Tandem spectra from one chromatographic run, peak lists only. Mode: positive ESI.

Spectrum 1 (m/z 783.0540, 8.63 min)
<783.0533, 80.4>; <779.4526, 71.4>; <776.0587, 91.0>; <775.5489, 72.5>; <621.4181, 91.0>; <563.3740, 68.0>; <505.3364, 100.0>; <365.1389, 94.9>; <337.1062, 84.9>; <244.1672, 87.6>; <233.1740, 74.1>; <215.1448, 80.4>; <175.1335, 95.5>; <99.0804, 73.0>

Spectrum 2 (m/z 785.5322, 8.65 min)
<785.5350, 100.0>; <783.5640, 10.2>; <783.0606, 11.7>; <680.4562, 5.8>; <679.4550, 9.7>; <621.4245, 6.6>; <563.3774, 7.6>; <504.3162, 6.8>; <471.3036, 5.7>; <447.3009, 7.6>; <365.1372, 7.6>; <184.0743, 6.4>; <117.0927, 12.1>; <115.0760, 10.1>

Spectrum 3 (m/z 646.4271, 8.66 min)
<646.4296, 100.0>; <644.4535, 19.7>; <643.9524, 23.1>; <643.4745, 5.9>; <642.9315, 7.2>; <477.3602, 11.1>; <337.1060, 61.1>; <337.0630, 6.1>; <235.1621, 9.4>; <167.1131, 5.3>; <157.1213, 11.0>; <99.0824, 7.0>; <87.0440, 6.2>; <81.0324, 5.1>

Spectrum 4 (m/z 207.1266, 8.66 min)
<207.1227, 100.0>; <166.1221, 1.9>; <166.0959, 21.0>; <165.1132, 71.8>; <149.0886, 4.8>; <148.0872, 43.8>; <124.0872, 25.1>; <122.1061, 5.0>; <107.0604, 4.2>; <83.0612, 11.1>

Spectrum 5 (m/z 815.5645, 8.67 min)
<815.5618, 100.0>; <813.5905, 18.3>; <813.0869, 16.0>; <812.5593, 4.3>; <805.0853, 4.2>; <505.3335, 4.2>; <476.8496, 3.9>; <447.2918, 4.2>; <302.2053, 7.5>; <244.1615, 4.1>; <175.1339, 11.8>; <117.0895, 9.2>; <101.0741, 4.9>; <99.0799, 6.1>

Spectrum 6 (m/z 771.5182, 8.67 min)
<771.5182, 100.0>; <769.5369, 17.7>; <769.0368, 16.2>; <749.0144, 8.5>; <619.4104, 9.1>; <503.3185, 8.4>; <273.1862, 7.3>; <270.7153, 7.1>; <244.1617, 7.2>; <175.1370, 9.2>; <117.0908, 13.9>; <115.0763, 8.7>; <99.0831, 7.1>; <87.0437, 10.5>

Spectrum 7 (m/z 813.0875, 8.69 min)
<813.0918, 100.0>; <811.4719, 19.0>; <810.4717, 24.5>; <809.5831, 25.4>; <809.4590, 68.2>; <737.4987, 18.3>; <337.1097, 21.4>; <331.7326, 20.9>; <244.1675, 18.1>; <233.1706, 19.0>; <175.1369, 29.2>; <139.0719, 18.8>; <117.0887, 24.7>; <81.0329, 19.0>

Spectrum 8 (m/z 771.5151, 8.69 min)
<771.5164, 100.0>; <769.5397, 35.1>; <769.0414, 21.3>; <768.5377, 11.0>; <768.0295, 6.0>; <748.5233, 8.9>; <243.1617, 5.6>; <235.1734, 5.2>; <229.1414, 6.1>; <203.1803, 5.5>; <175.1322, 7.8>; <115.0768, 9.2>; <99.0801, 6.8>; <87.0429, 14.4>

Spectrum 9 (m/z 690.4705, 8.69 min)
<690.4689, 100.0>; <688.8194, 7.3>; <688.4975, 23.5>; <687.9973, 22.3>; <687.4628, 18.3>; <677.4576, 7.2>; <669.4846, 6.6>; <624.0704, 7.3>; <235.1641, 10.9>; <222.2542, 6.6>; <177.1209, 12.7>; <157.1267, 9.5>; <117.0860, 11.0>; <99.0775, 8.6>

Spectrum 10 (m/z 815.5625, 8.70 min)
<815.5631, 100.0>; <813.5878, 20.1>; <813.0836, 14.3>; <812.5644, 1.7>; <805.0745, 2.8>; <505.3557, 1.8>; <337.1102, 2.5>; <273.1892, 2.2>; <244.1682, 1.6>; <233.1735, 2.3>; <186.1268, 3.5>; <175.1302, 3.3>; <117.0911, 4.8>; <99.0799, 3.2>

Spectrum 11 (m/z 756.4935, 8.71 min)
<756.4944, 100.0>; <754.5145, 29.7>; <754.0134, 29.2>; <753.5769, 4.5>; <753.5284, 4.2>; <733.9949, 6.1>; <733.4913, 6.1>; <341.1959, 3.5>; <337.1018, 20.8>; <234.1844, 3.1>; <229.1459, 5.6>; <200.1183, 5.2>; <145.0903, 4.5>; <87.0441, 31.0>

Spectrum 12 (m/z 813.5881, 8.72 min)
<813.5863, 100.0>; <804.5758, 12.3>; <737.4938, 14.7>; <679.4663, 11.1>; <621.4229, 17.3>; <563.3744, 12.4>; <505.3374, 16.7>; <447.2946, 18.7>; <389.2539, 12.7>; <337.1076, 13.2>; <233.1720, 13.9>; <186.1248, 13.0>; <175.1352, 22.0>; <117.0919, 26.6>

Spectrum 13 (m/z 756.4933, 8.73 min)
<756.4937, 100.0>; <754.5181, 29.5>; <754.0173, 37.3>; <733.9969, 3.2>; <733.4913, 2.7>; <365.1396, 2.4>; <337.1039, 7.1>; <287.1862, 2.3>; <229.1417, 3.0>; <203.1227, 2.5>; <200.1217, 2.5>; <145.0846, 3.1>; <87.0437, 14.3>; <81.0323, 3.7>

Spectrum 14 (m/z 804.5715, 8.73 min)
<737.4957, 34.7>; <621.4264, 32.5>; <563.3784, 35.3>; <505.3357, 40.4>; <447.2986, 34.3>; <389.2527, 39.9>; <355.0302, 36.5>; <302.2077, 50.1>; <273.1868, 54.5>; <233.1771, 53.9>; <215.1446, 41.6>; <186.1248, 47.3>; <175.1343, 83.1>; <117.0906, 100.0>

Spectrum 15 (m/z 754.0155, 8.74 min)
<754.0150, 100.0>; <752.0400, 24.0>; <751.5454, 47.4>; <733.9912, 18.6>; <733.4846, 26.7>; <591.3751, 10.3>; <417.2405, 13.4>; <337.1037, 33.3>; <229.1348, 10.3>; <203.1275, 11.3>; <200.1228, 15.0>; <117.0891, 11.8>; <87.0433, 68.5>; <81.0305, 14.4>

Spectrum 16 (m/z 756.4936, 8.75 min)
<756.4949, 100.0>; <754.5222, 29.1>; <754.0181, 34.1>; <735.0044, 1.7>; <733.9893, 3.3>; <733.4899, 5.1>; <337.1017, 6.4>; <261.1743, 1.6>; <258.1598, 3.8>; <229.1452, 4.9>; <203.1293, 3.6>; <200.1217, 4.0>; <87.0441, 19.3>; <81.0294, 2.7>

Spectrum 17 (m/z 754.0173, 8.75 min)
<754.0182, 100.0>; <752.0404, 19.3>; <751.5318, 19.5>; <734.4959, 7.8>; <733.9867, 8.9>; <733.4925, 10.3>; <704.4901, 8.5>; <681.4639, 5.7>; <337.1054, 22.6>; <229.1430, 8.5>; <203.1256, 14.4>; <200.1263, 8.5>; <145.0833, 6.8>; <87.0434, 69.8>

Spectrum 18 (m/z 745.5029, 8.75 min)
<745.5040, 13.9>; <743.5673, 11.2>; <743.5125, 15.7>; <742.4962, 13.2>; <287.1858, 13.9>; <261.1663, 11.0>; <258.1560, 18.9>; <229.1427, 16.0>; <204.1306, 17.6>; <203.1255, 40.2>; <200.1257, 44.3>; <117.0927, 13.2>; <87.0447, 100.0>; <81.0344, 13.0>

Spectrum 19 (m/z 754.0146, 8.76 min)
<754.0159, 100.0>; <752.0370, 19.0>; <751.5552, 31.0>; <750.5179, 9.6>; <734.4954, 10.5>; <733.9993, 13.2>; <733.4890, 21.2>; <337.1099, 20.2>; <258.1675, 14.0>; <203.1286, 17.2>; <175.1336, 12.9>; <117.0926, 31.2>; <87.0432, 62.6>; <81.0312, 18.1>

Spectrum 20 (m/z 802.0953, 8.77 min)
<679.4584, 32.5>; <505.3343, 34.2>; <447.2889, 37.5>; <389.2483, 37.9>; <302.2082, 29.2>; <273.1867, 43.7>; <244.1665, 58.6>; <233.1760, 53.8>; <215.1436, 30.9>; <186.1245, 40.5>; <175.1329, 52.8>; <117.0902, 100.0>; <115.0748, 33.2>; <99.0813, 32.0>

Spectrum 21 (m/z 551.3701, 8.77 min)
<551.3724, 100.0>; <549.4110, 10.3>; <549.3516, 4.4>; <548.4049, 12.1>; <505.3473, 5.5>; <413.3832, 4.1>; <331.7274, 6.4>; <299.1611, 4.2>; <298.3408, 5.8>; <282.2756, 6.9>; <175.1304, 4.4>; <138.0915, 5.3>; <117.0941, 5.1>; <109.1033, 7.4>

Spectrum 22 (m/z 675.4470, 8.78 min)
<675.4478, 85.1>; <673.4843, 21.9>; <673.3515, 6.1>; <672.9789, 32.2>; <672.4601, 6.1>; <366.1376, 13.8>; <365.1360, 100.0>; <337.1049, 56.9>; <302.2070, 6.7>; <235.1588, 7.5>; <177.1156, 7.3>; <157.1211, 15.5>; <117.0903, 7.8>; <99.0811, 17.5>

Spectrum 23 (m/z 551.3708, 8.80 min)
<551.3754, 100.0>; <549.4741, 7.6>; <536.9911, 10.0>; <445.2783, 9.8>; <380.2474, 9.2>; <367.9298, 10.4>; <337.1127, 8.2>; <281.2942, 9.2>; <279.2842, 9.0>; <273.1826, 8.6>; <265.1462, 10.8>; <233.1696, 13.6>; <211.1316, 9.0>; <81.0325, 8.4>

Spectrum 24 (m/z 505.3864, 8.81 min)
<505.3872, 100.0>; <503.4073, 6.2>; <503.2827, 57.7>; <471.3124, 8.8>; <457.2797, 13.3>; <413.4446, 6.2>; <405.1460, 5.7>; <402.0650, 5.9>; <365.1381, 12.4>; <256.2982, 6.2>; <249.1496, 7.8>; <219.1731, 8.3>; <189.1596, 8.6>; <163.1104, 7.8>

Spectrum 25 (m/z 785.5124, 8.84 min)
<785.5163, 100.0>; <783.5439, 21.3>; <783.0328, 15.9>; <782.5250, 6.0>; <762.5123, 6.0>; <417.2449, 6.1>; <287.6827, 5.9>; <184.0741, 6.1>; <178.0708, 5.9>; <163.1107, 5.7>; <145.0933, 8.3>; <117.0926, 7.6>; <99.0827, 6.6>; <87.0438, 33.7>

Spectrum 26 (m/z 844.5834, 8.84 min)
<844.5742, 100.0>; <842.6114, 31.1>; <842.2528, 14.2>; <842.1375, 12.9>; <841.9181, 10.8>; <841.5746, 56.0>; <841.2268, 20.1>; <840.8967, 15.7>; <808.0185, 12.0>; <505.3887, 10.8>; <366.1342, 21.0>; <365.1346, 47.2>; <337.1024, 15.9>; <87.0439, 25.7>

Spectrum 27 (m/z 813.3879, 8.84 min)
<811.6133, 18.8>; <795.5409, 20.0>; <737.5054, 25.4>; <679.4735, 34.7>; <653.5909, 26.8>; <652.5938, 43.9>; <505.3418, 31.1>; <338.1064, 17.8>; <337.1056, 100.0>; <186.1275, 31.6>; <175.1319, 18.0>; <157.1028, 20.8>; <117.0904, 34.2>; <99.0786, 16.7>

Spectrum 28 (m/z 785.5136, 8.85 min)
<785.5167, 100.0>; <783.5404, 27.4>; <783.0394, 38.8>; <762.5147, 4.8>; <365.1419, 3.3>; <337.1064, 3.9>; <261.1680, 4.0>; <258.1639, 5.7>; <233.1784, 4.8>; <229.1431, 3.9>; <200.1261, 5.8>; <157.1240, 3.3>; <101.0987, 3.1>; <87.0439, 23.4>

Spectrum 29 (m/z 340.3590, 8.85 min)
<340.3589, 100.0>; <338.1075, 17.2>; <337.1099, 1.9>; <306.2181, 2.1>; <296.1508, 1.8>; <200.2320, 1.6>; <175.0496, 1.8>; <172.1690, 1.6>; <163.0752, 5.2>; <130.1248, 1.5>; <111.1163, 1.8>; <97.1049, 1.7>; <94.1265, 1.9>; <83.0874, 1.7>

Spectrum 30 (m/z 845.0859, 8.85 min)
<845.0847, 100.0>; <843.5721, 10.5>; <843.1074, 13.8>; <842.9240, 4.1>; <842.5995, 14.1>; <842.0956, 16.0>; <841.9138, 4.8>; <841.5762, 7.9>; <841.2333, 6.9>; <808.0022, 6.8>; <389.2701, 5.2>; <366.1431, 5.6>; <365.1401, 8.2>; <337.1047, 5.5>

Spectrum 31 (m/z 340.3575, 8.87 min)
<340.3586, 100.0>; <338.6949, 1.6>; <338.3358, 3.9>; <338.1091, 11.6>; <287.0785, 1.7>; <270.1355, 1.5>; <233.2316, 1.5>; <195.1120, 1.4>; <163.0771, 5.8>; <158.1555, 1.8>; <111.1078, 1.6>; <105.0323, 2.2>; <102.0945, 1.9>; <88.0739, 1.8>

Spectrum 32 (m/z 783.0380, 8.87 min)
<783.0380, 100.0>; <781.0650, 15.3>; <780.5590, 18.7>; <780.4498, 6.5>; <779.5330, 7.0>; <763.0069, 19.5>; <762.5084, 19.3>; <617.4414, 6.2>; <341.1923, 5.6>; <337.1041, 5.6>; <287.1853, 10.2>; <203.1349, 11.4>; <200.1281, 7.5>; <87.0440, 60.8>

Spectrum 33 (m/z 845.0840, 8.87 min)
<845.0845, 100.0>; <843.5709, 13.2>; <843.5198, 3.8>; <843.1091, 8.4>; <842.6140, 14.7>; <842.0986, 12.5>; <841.5789, 4.4>; <841.2399, 5.0>; <807.9915, 3.6>; <365.1444, 5.9>; <175.1322, 4.8>; <117.0920, 4.2>; <99.0791, 3.7>; <87.0447, 3.7>

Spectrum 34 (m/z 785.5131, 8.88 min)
<785.5156, 100.0>; <783.5387, 37.8>; <783.0408, 34.4>; <763.0229, 2.4>; <762.5182, 4.5>; <475.2892, 1.8>; <287.1822, 2.1>; <258.1625, 2.7>; <229.1461, 2.8>; <203.1248, 2.3>; <200.1219, 2.1>; <145.0867, 2.1>; <117.0914, 1.8>; <87.0439, 15.1>

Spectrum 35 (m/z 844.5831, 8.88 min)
<844.5823, 100.0>; <842.6070, 19.4>; <842.2437, 2.7>; <842.1049, 18.6>; <841.5897, 5.5>; <841.2324, 2.5>; <795.5394, 2.5>; <679.4410, 2.5>; <621.4174, 2.1>; <365.1327, 4.1>; <244.1663, 3.5>; <186.1167, 2.4>; <175.1335, 2.3>; <117.0910, 7.6>

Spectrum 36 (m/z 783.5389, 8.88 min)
<783.5353, 100.0>; <781.5518, 20.3>; <781.0789, 16.3>; <780.5623, 19.7>; <764.0098, 10.3>; <763.0206, 29.8>; <762.5145, 30.7>; <739.5184, 10.7>; <457.2791, 10.7>; <258.1648, 19.1>; <229.1452, 17.6>; <203.1274, 12.6>; <117.0945, 16.0>; <87.0445, 95.3>

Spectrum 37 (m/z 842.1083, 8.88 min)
<842.1014, 100.0>; <839.9205, 13.0>; <839.6298, 14.5>; <839.5714, 14.1>; <757.0037, 16.6>; <679.4499, 18.3>; <563.3797, 12.8>; <365.1356, 27.4>; <337.1071, 28.2>; <302.2118, 15.8>; <233.1727, 23.2>; <175.1315, 39.4>; <117.0899, 60.4>; <99.0821, 23.4>

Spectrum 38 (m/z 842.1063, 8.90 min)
<842.1030, 100.0>; <839.6206, 23.5>; <795.5523, 12.5>; <737.4995, 14.5>; <679.4604, 12.9>; <563.3741, 18.8>; <505.3441, 17.0>; <447.2916, 13.1>; <390.2523, 12.5>; <389.2667, 15.2>; <365.1365, 13.1>; <233.1799, 13.6>; <175.1335, 27.1>; <117.0922, 33.3>

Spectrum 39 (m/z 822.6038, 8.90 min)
<820.9166, 19.8>; <820.5748, 27.8>; <819.5831, 20.0>; <320.2413, 13.8>; <262.1955, 21.2>; <233.1749, 75.9>; <205.1562, 17.1>; <204.1514, 29.6>; <175.1327, 50.2>; <166.1295, 25.9>; <137.1054, 15.8>; <117.0898, 100.0>; <101.0954, 13.8>; <99.0790, 30.0>

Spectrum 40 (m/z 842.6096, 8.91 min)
<842.6061, 100.0>; <840.9122, 9.5>; <840.1401, 10.0>; <839.5930, 9.4>; <795.5510, 9.9>; <737.5056, 13.0>; <679.4612, 16.8>; <621.4250, 9.6>; <564.3794, 8.5>; <447.2892, 8.6>; <175.1350, 10.0>; <117.0907, 26.7>; <87.0440, 8.5>; <81.0314, 8.1>

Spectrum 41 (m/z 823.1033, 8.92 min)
<821.5305, 28.8>; <349.2653, 27.7>; <291.2160, 36.8>; <262.1971, 26.8>; <234.1839, 17.8>; <233.1775, 78.4>; <204.1560, 30.7>; <175.1334, 100.0>; <157.1216, 17.3>; <118.0934, 23.0>; <117.0901, 91.8>; <115.0767, 55.4>; <99.0792, 17.5>; <87.0424, 19.3>

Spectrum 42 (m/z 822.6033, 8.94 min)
<820.5768, 17.9>; <320.2391, 18.1>; <291.2159, 34.1>; <233.1748, 85.2>; <231.1617, 17.6>; <204.1555, 24.5>; <176.1360, 17.3>; <175.1329, 100.0>; <117.0919, 97.2>; <115.0746, 24.2>; <108.0859, 25.3>; <101.0949, 22.1>; <99.0808, 20.1>; <87.0429, 27.2>

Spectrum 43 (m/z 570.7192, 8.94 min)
<570.7194, 100.0>; <567.5734, 10.9>; <467.3065, 4.9>; <447.2774, 5.3>; <438.7963, 4.0>; <328.3423, 5.0>; <312.3174, 4.7>; <311.3048, 5.3>; <283.2869, 13.3>; <282.2813, 6.1>; <267.1759, 4.2>; <185.1168, 4.1>; <175.1330, 4.8>; <87.0440, 5.5>

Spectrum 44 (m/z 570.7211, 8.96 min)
<570.7213, 100.0>; <568.5637, 4.0>; <567.5683, 11.6>; <380.2455, 2.9>; <312.3208, 5.5>; <311.3149, 4.7>; <310.3255, 3.3>; <302.2076, 3.0>; <284.2815, 3.4>; <283.2865, 10.5>; <247.8292, 3.2>; <157.1037, 6.4>; <99.0793, 5.6>; <81.0307, 2.9>

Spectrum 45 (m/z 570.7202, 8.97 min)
<570.7214, 100.0>; <568.5778, 5.0>; <567.5705, 12.9>; <563.3702, 5.1>; <351.7176, 3.4>; <312.3149, 4.6>; <311.3117, 8.1>; <300.3073, 2.9>; <299.3005, 4.1>; <284.2917, 10.4>; <283.2871, 6.4>; <282.2780, 4.9>; <271.1548, 2.9>; <81.0319, 3.3>

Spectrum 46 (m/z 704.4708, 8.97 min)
<704.4732, 100.0>; <702.4910, 10.2>; <701.9896, 19.7>; <701.5054, 7.4>; <419.2729, 4.5>; <417.2220, 7.4>; <366.1444, 19.1>; <365.1360, 50.9>; <337.1073, 7.7>; <313.2051, 4.6>; <195.1521, 7.6>; <157.1214, 6.5>; <115.0748, 5.1>; <99.0801, 5.0>

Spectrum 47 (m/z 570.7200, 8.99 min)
<570.7191, 100.0>; <568.5768, 5.9>; <567.5710, 17.6>; <467.3252, 4.0>; <389.2487, 5.7>; <312.3205, 6.5>; <311.3128, 10.5>; <310.3116, 7.7>; <284.2883, 4.7>; <283.2820, 15.0>; <282.2789, 7.2>; <281.2966, 3.9>; <247.8267, 3.7>; <215.1432, 5.0>

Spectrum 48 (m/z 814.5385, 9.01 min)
<814.5364, 100.0>; <812.9598, 3.2>; <812.5550, 28.5>; <812.0587, 26.2>; <811.6248, 3.1>; <792.0403, 5.0>; <791.5342, 8.9>; <707.4801, 2.7>; <389.2459, 2.9>; <337.1081, 3.3>; <258.1653, 3.7>; <203.1305, 6.1>; <175.1340, 4.6>; <87.0443, 12.7>

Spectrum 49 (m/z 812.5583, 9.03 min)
<812.5589, 94.7>; <810.0913, 18.7>; <809.5758, 25.4>; <792.5304, 16.2>; <792.0397, 37.5>; <791.5253, 31.9>; <762.5132, 15.0>; <357.1907, 13.4>; <337.0999, 21.6>; <287.1847, 12.0>; <203.1268, 27.6>; <117.0899, 12.0>; <99.0794, 17.6>; <87.0436, 100.0>

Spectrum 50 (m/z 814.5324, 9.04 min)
<814.5377, 100.0>; <812.5580, 24.1>; <812.0590, 33.3>; <811.6277, 2.0>; <792.5385, 4.5>; <792.0294, 4.0>; <791.5340, 6.7>; <287.1925, 1.7>; <229.1406, 1.9>; <200.1215, 4.3>; <145.0880, 2.0>; <117.0909, 1.7>; <101.0970, 2.3>; <87.0444, 16.6>

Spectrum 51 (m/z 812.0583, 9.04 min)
<812.0582, 100.0>; <810.0804, 22.3>; <809.5724, 24.0>; <792.5380, 11.7>; <792.0275, 29.7>; <791.5217, 16.8>; <763.5074, 17.2>; <679.4498, 11.4>; <203.1297, 12.5>; <175.1339, 18.1>; <117.0922, 11.7>; <99.0801, 22.0>; <87.0437, 78.4>; <81.0323, 15.9>

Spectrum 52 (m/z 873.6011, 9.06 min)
<873.6008, 100.0>; <871.5698, 99.8>; <871.1307, 25.0>; <870.5745, 9.4>; <595.2922, 4.3>; <594.2805, 19.8>; <593.2761, 49.1>; <592.2682, 15.8>; <535.2590, 4.1>; <534.2570, 14.8>; <533.2534, 27.4>; <461.2306, 4.2>; <460.2237, 6.8>; <459.2174, 4.2>

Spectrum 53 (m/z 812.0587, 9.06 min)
<812.0582, 100.0>; <809.5869, 15.1>; <809.5507, 16.3>; <792.5367, 14.7>; <792.0319, 25.7>; <791.5353, 43.6>; <763.0170, 12.9>; <337.1114, 13.2>; <233.1761, 19.5>; <203.1281, 12.2>; <117.0900, 20.9>; <101.0953, 11.0>; <87.0439, 80.1>; <81.0301, 10.5>

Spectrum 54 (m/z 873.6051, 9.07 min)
<873.6027, 100.0>; <871.5754, 61.6>; <871.1271, 17.3>; <870.5705, 7.1>; <594.2775, 9.5>; <593.2770, 31.3>; <592.2722, 11.9>; <534.2568, 8.9>; <533.2568, 19.8>; <461.2331, 4.5>; <460.2281, 4.3>; <459.2213, 3.8>; <233.1743, 2.9>; <117.0908, 4.7>

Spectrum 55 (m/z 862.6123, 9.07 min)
<679.4594, 23.6>; <563.3803, 24.6>; <505.3415, 22.2>; <389.2552, 25.8>; <302.2043, 21.2>; <273.1891, 20.0>; <244.1653, 36.4>; <233.1722, 25.6>; <215.1449, 28.7>; <186.1214, 20.5>; <175.1345, 58.0>; <117.0902, 100.0>; <115.0756, 18.1>; <87.0422, 19.7>

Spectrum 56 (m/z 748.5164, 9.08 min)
<748.5125, 100.0>; <746.5356, 20.3>; <746.0339, 10.5>; <745.5284, 6.4>; <745.1859, 5.6>; <631.4241, 3.9>; <447.2995, 4.9>; <264.1843, 5.5>; <262.2562, 4.5>; <233.1831, 4.8>; <157.1206, 5.0>; <117.0897, 4.8>; <99.0804, 7.5>; <81.0315, 4.0>

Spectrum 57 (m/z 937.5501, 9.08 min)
<937.5502, 100.0>; <935.5336, 17.1>; <881.4895, 7.7>; <842.5010, 4.6>; <808.4142, 7.3>; <807.4124, 12.6>; <765.5656, 5.9>; <751.3611, 15.2>; <695.3288, 3.8>; <510.4040, 4.0>; <337.1063, 10.5>; <293.2148, 4.1>; <251.1244, 6.0>; <184.0838, 4.1>

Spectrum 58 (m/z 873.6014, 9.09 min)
<873.6030, 100.0>; <871.5739, 59.1>; <871.1250, 16.1>; <870.5869, 5.1>; <595.2817, 3.7>; <594.2777, 7.5>; <593.2758, 23.9>; <592.2690, 7.0>; <534.2553, 7.5>; <533.2542, 16.0>; <505.3383, 2.6>; <461.2341, 3.4>; <460.2242, 3.5>; <117.0908, 7.1>

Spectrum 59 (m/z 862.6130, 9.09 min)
<679.4616, 32.0>; <621.4200, 37.5>; <505.3375, 22.7>; <447.2910, 28.7>; <360.2531, 28.0>; <302.2114, 36.9>; <273.1896, 28.5>; <244.1624, 23.4>; <233.1745, 66.8>; <215.1489, 53.8>; <186.1236, 66.7>; <175.1314, 88.0>; <117.0908, 100.0>; <115.0755, 28.9>

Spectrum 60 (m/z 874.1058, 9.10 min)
<874.1061, 100.0>; <872.5832, 30.6>; <872.1317, 9.9>; <871.5767, 36.9>; <871.1279, 17.8>; <870.5693, 4.9>; <595.2908, 2.5>; <594.2807, 9.2>; <593.2768, 18.2>; <592.2714, 5.4>; <534.2531, 3.3>; <533.2537, 10.3>; <460.2271, 2.9>; <175.1324, 3.2>

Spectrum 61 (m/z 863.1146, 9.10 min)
<737.5070, 34.2>; <679.4572, 36.6>; <621.4261, 42.2>; <447.2928, 34.9>; <302.2085, 46.0>; <273.1907, 57.8>; <244.1661, 60.1>; <233.1733, 58.5>; <215.1445, 64.4>; <175.1333, 91.8>; <157.1239, 29.9>; <117.0907, 100.0>; <115.0743, 28.5>; <99.0800, 29.0>

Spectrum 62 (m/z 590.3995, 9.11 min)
<590.4019, 95.7>; <588.5544, 66.6>; <588.3825, 4.1>; <587.5493, 100.0>; <587.4243, 7.1>; <363.9138, 3.5>; <351.2327, 3.7>; <311.3094, 3.7>; <310.3142, 6.7>; <302.2104, 2.9>; <267.8522, 3.4>; <267.1757, 3.8>; <117.0914, 10.5>; <81.0294, 6.3>

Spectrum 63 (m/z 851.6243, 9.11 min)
<808.9847, 15.9>; <807.9983, 46.0>; <292.2258, 19.5>; <291.2173, 42.4>; <262.1980, 30.7>; <233.1745, 73.7>; <204.1552, 34.5>; <175.1341, 100.0>; <157.1232, 35.0>; <117.0914, 95.1>; <115.0748, 29.5>; <101.0936, 16.9>; <99.0792, 24.2>; <87.0428, 18.8>

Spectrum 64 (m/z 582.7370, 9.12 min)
<447.3007, 30.5>; <438.2888, 24.1>; <429.2812, 31.9>; <389.2453, 26.1>; <380.2484, 38.6>; <313.2014, 33.9>; <228.8185, 26.4>; <197.1158, 27.1>; <186.1263, 50.8>; <175.1347, 42.7>; <157.0981, 28.5>; <117.0904, 100.0>; <115.0755, 24.4>; <81.0324, 44.1>

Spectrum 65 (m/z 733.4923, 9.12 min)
<733.4929, 100.0>; <731.5791, 6.0>; <731.5182, 13.4>; <731.0084, 18.1>; <710.4927, 4.6>; <689.4538, 8.8>; <421.2550, 4.3>; <264.1858, 4.2>; <235.1604, 7.3>; <233.1702, 4.4>; <157.1218, 19.6>; <117.0910, 8.1>; <99.0819, 11.6>; <87.0449, 7.4>

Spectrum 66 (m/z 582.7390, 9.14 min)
<447.2993, 36.6>; <389.2539, 45.6>; <380.2513, 54.7>; <267.1756, 59.7>; <248.1643, 44.0>; <247.8291, 55.7>; <244.1650, 75.1>; <228.8210, 53.7>; <215.1466, 51.3>; <186.1234, 100.0>; <175.1315, 69.1>; <117.0902, 78.9>; <101.0973, 42.3>; <81.0315, 68.5>

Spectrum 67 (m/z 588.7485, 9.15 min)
<564.3834, 47.1>; <563.3766, 45.2>; <525.3433, 54.1>; <505.3385, 61.8>; <447.2882, 81.5>; <438.7944, 40.8>; <438.2866, 49.7>; <389.2469, 75.8>; <380.2482, 51.6>; <310.3122, 52.9>; <247.8322, 62.4>; <186.1241, 100.0>; <175.1349, 40.8>; <117.0935, 43.3>

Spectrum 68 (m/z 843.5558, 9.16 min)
<843.5577, 100.0>; <841.9092, 4.8>; <841.5835, 31.1>; <841.0784, 22.9>; <821.5547, 3.4>; <821.0656, 4.0>; <820.5523, 9.3>; <337.1100, 5.3>; <258.1696, 4.9>; <203.1295, 5.5>; <200.1200, 3.7>; <117.0891, 3.8>; <87.0441, 24.0>; <81.0315, 3.4>

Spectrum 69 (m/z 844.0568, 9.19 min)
<844.0587, 100.0>; <842.2418, 2.9>; <842.0798, 18.8>; <841.9059, 4.1>; <841.5820, 40.0>; <841.2370, 4.1>; <841.0809, 33.2>; <821.5577, 2.7>; <821.0577, 6.2>; <820.5570, 11.7>; <229.1438, 2.9>; <203.1284, 2.6>; <117.0906, 4.2>; <87.0435, 12.6>

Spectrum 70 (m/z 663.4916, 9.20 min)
<663.4998, 100.0>; <661.9518, 11.5>; <646.4913, 9.3>; <607.3894, 7.2>; <551.3229, 9.0>; <549.2363, 7.0>; <495.2668, 10.5>; <383.1431, 10.2>; <365.1390, 20.1>; <284.8120, 7.0>; <175.1320, 8.2>; <121.1065, 8.8>; <117.0923, 8.5>; <101.0711, 10.3>

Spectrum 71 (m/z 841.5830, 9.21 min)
<841.5794, 100.0>; <839.5903, 14.6>; <839.0995, 12.4>; <838.6023, 12.2>; <821.5511, 14.3>; <821.0515, 28.2>; <820.5554, 33.9>; <792.0352, 9.4>; <337.1077, 8.2>; <229.1454, 10.9>; <203.1272, 7.9>; <175.1313, 7.8>; <99.0819, 8.3>; <87.0442, 59.7>

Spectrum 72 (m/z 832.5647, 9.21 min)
<319.2141, 10.6>; <287.1869, 18.7>; <284.7119, 11.1>; <258.1645, 14.9>; <233.1782, 18.0>; <229.1467, 13.6>; <203.1327, 24.5>; <200.1229, 17.9>; <175.1327, 18.9>; <157.1197, 12.5>; <145.0856, 11.8>; <117.0901, 17.7>; <87.0441, 100.0>; <81.0314, 10.5>

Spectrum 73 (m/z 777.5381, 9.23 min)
<777.5383, 100.0>; <775.5602, 23.0>; <775.0619, 24.3>; <774.5228, 11.6>; <773.4864, 7.2>; <698.9985, 7.6>; <613.3286, 8.3>; <395.3737, 9.0>; <339.1149, 8.3>; <186.1247, 13.9>; <175.1350, 8.1>; <157.1147, 8.1>; <117.0862, 7.6>; <99.0844, 9.8>

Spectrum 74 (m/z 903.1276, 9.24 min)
<903.1307, 100.0>; <901.6091, 21.2>; <901.1489, 19.9>; <900.6528, 18.2>; <900.1390, 25.0>; <899.6695, 10.6>; <732.6627, 7.8>; <732.6149, 5.2>; <563.3936, 5.0>; <447.3113, 5.0>; <233.1746, 9.9>; <175.1319, 6.7>; <117.0919, 10.3>; <87.0450, 5.0>

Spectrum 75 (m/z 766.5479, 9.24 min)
<764.8667, 38.8>; <764.5197, 99.3>; <764.1820, 49.2>; <764.0166, 40.8>; <763.8403, 46.5>; <763.5176, 72.7>; <763.0147, 100.0>; <762.5321, 42.3>; <235.1642, 22.4>; <233.1728, 35.6>; <157.1244, 64.4>; <117.0900, 22.1>; <99.0812, 30.3>; <81.0319, 30.1>

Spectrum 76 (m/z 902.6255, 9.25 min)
<902.6259, 100.0>; <900.6489, 35.4>; <900.1462, 26.8>; <899.6558, 8.9>; <899.2750, 4.1>; <822.5648, 3.2>; <815.0462, 3.6>; <735.4722, 2.9>; <733.6501, 4.3>; <732.6539, 6.8>; <680.4647, 3.3>; <337.1014, 3.5>; <175.1269, 3.3>; <117.0892, 6.4>

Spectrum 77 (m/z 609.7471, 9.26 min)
<609.7501, 100.0>; <607.4387, 12.3>; <607.3927, 8.1>; <574.9681, 8.4>; <566.0167, 6.8>; <411.3594, 14.5>; <408.2497, 6.9>; <329.2051, 9.3>; <273.6941, 6.6>; <244.1625, 8.6>; <215.1503, 7.1>; <186.1237, 10.3>; <175.1347, 13.3>; <87.0445, 9.0>

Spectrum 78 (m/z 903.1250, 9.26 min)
<903.1271, 100.0>; <901.6176, 21.8>; <901.1559, 18.8>; <900.6464, 22.1>; <900.1449, 21.4>; <899.9506, 3.7>; <899.6139, 5.1>; <899.1355, 2.6>; <853.5663, 2.7>; <795.5387, 2.1>; <337.1098, 2.7>; <302.2062, 2.2>; <175.1332, 2.0>; <117.0907, 4.1>

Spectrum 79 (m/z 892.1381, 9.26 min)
<853.5912, 15.6>; <563.3810, 17.9>; <505.3321, 28.5>; <447.3027, 28.2>; <389.2538, 14.7>; <273.1876, 46.7>; <244.1679, 22.3>; <233.1754, 27.9>; <215.1445, 29.8>; <186.1238, 15.7>; <175.1344, 62.8>; <117.0908, 100.0>; <115.0747, 19.2>; <101.0955, 15.6>

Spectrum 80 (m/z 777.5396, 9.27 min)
<777.5376, 100.0>; <775.5545, 21.1>; <775.4598, 4.3>; <775.0646, 9.3>; <774.6176, 5.1>; <693.9888, 4.2>; <608.8365, 4.5>; <337.1120, 5.4>; <331.2473, 4.4>; <293.2066, 5.4>; <293.1663, 4.2>; <215.1504, 4.5>; <175.1287, 6.1>; <117.0886, 5.0>

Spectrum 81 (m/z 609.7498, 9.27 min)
<609.7472, 100.0>; <601.9367, 4.9>; <563.3824, 4.0>; <532.2729, 4.7>; <468.1655, 3.9>; <379.2611, 4.5>; <364.9291, 5.3>; <351.2260, 5.4>; <273.1930, 3.8>; <267.2796, 4.2>; <247.8274, 10.1>; <233.1751, 5.0>; <175.1329, 12.1>; <81.0318, 7.3>

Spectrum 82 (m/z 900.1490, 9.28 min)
<900.1526, 100.0>; <898.1676, 12.2>; <897.6766, 12.3>; <816.0613, 11.4>; <795.5330, 10.8>; <737.5015, 16.5>; <680.4771, 11.5>; <679.4680, 12.4>; <621.4210, 12.3>; <505.3424, 14.6>; <233.1767, 16.7>; <175.1331, 17.3>; <117.0912, 11.1>; <115.0747, 10.7>

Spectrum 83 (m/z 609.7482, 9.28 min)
<609.7515, 100.0>; <607.4088, 4.0>; <480.1069, 3.8>; <447.2939, 3.9>; <345.2373, 4.4>; <305.8744, 4.9>; <247.8364, 4.9>; <244.1032, 3.4>; <233.1708, 4.7>; <215.1485, 3.5>; <186.1253, 7.9>; <175.1325, 7.9>; <157.1012, 4.0>; <87.0457, 3.6>

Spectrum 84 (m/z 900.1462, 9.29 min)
<900.1511, 100.0>; <898.1744, 19.4>; <897.6533, 17.0>; <796.5566, 16.5>; <795.5446, 25.6>; <737.5032, 19.9>; <679.4650, 24.8>; <621.4113, 26.9>; <505.3394, 18.1>; <447.2941, 15.7>; <389.2512, 29.2>; <273.1842, 15.4>; <175.1337, 31.1>; <117.0912, 22.3>

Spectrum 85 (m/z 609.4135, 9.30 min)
<609.4133, 100.0>; <607.4061, 3.4>; <545.3755, 4.2>; <438.2808, 3.5>; <365.1339, 3.6>; <331.2035, 3.9>; <247.8076, 3.5>; <244.1674, 4.4>; <215.1451, 3.7>; <213.1149, 3.5>; <175.1330, 6.5>; <157.1216, 4.2>; <117.0904, 3.5>; <99.0800, 4.3>

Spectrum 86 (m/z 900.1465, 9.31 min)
<900.1490, 100.0>; <898.1665, 7.1>; <897.6678, 10.0>; <795.5419, 11.8>; <737.5013, 10.1>; <679.4645, 9.9>; <621.4212, 16.5>; <563.3708, 7.0>; <505.3362, 11.6>; <447.2870, 10.0>; <175.1335, 10.0>; <117.0916, 14.1>; <101.0955, 7.3>; <99.0798, 6.9>

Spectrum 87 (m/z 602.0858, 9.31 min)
<563.3750, 44.0>; <467.3141, 63.5>; <445.2781, 37.3>; <438.2820, 38.9>; <409.2683, 46.4>; <389.2501, 73.4>; <319.1895, 44.0>; <273.1687, 41.7>; <247.8295, 84.1>; <229.1514, 46.4>; <215.1469, 100.0>; <186.1263, 61.5>; <99.0803, 51.6>; <81.0305, 90.5>

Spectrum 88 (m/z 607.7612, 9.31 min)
<605.4130, 58.9>; <563.3745, 100.0>; <447.2910, 85.3>; <438.2871, 77.5>; <389.2489, 64.4>; <344.8980, 58.2>; <331.2252, 77.5>; <273.1900, 98.4>; <244.1646, 64.4>; <186.1248, 80.6>; <117.0889, 93.1>; <115.0741, 72.9>; <99.0800, 59.7>; <81.0312, 75.2>

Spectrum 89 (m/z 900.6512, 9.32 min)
<900.6494, 100.0>; <899.1381, 13.4>; <897.6696, 8.3>; <891.6229, 8.1>; <853.5793, 7.2>; <795.5407, 10.6>; <737.4975, 8.8>; <679.4598, 15.7>; <621.4208, 8.7>; <563.3745, 8.3>; <505.3379, 10.9>; <233.1792, 10.5>; <175.1317, 10.2>; <117.0892, 9.0>

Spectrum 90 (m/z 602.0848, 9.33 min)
<599.4334, 73.9>; <599.3802, 53.6>; <447.2961, 94.7>; <389.2508, 74.9>; <371.2430, 68.1>; <365.1491, 47.8>; <273.1887, 99.5>; <247.8327, 90.8>; <233.1750, 88.9>; <215.1464, 59.4>; <186.1250, 76.3>; <175.1298, 72.9>; <117.0903, 100.0>; <81.0311, 85.0>

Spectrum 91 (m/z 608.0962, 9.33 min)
<605.3984, 39.4>; <563.3802, 40.1>; <448.2981, 32.6>; <447.2904, 26.6>; <409.2623, 35.1>; <389.2498, 48.2>; <286.8641, 31.6>; <267.1743, 32.6>; <247.8326, 50.3>; <244.1662, 29.8>; <233.1709, 35.1>; <186.1230, 63.8>; <117.0902, 100.0>; <81.0305, 33.7>

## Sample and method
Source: Homo sapiens
Instrument: maXis
Material: feces
Dataset: Danone fermentation study
Repository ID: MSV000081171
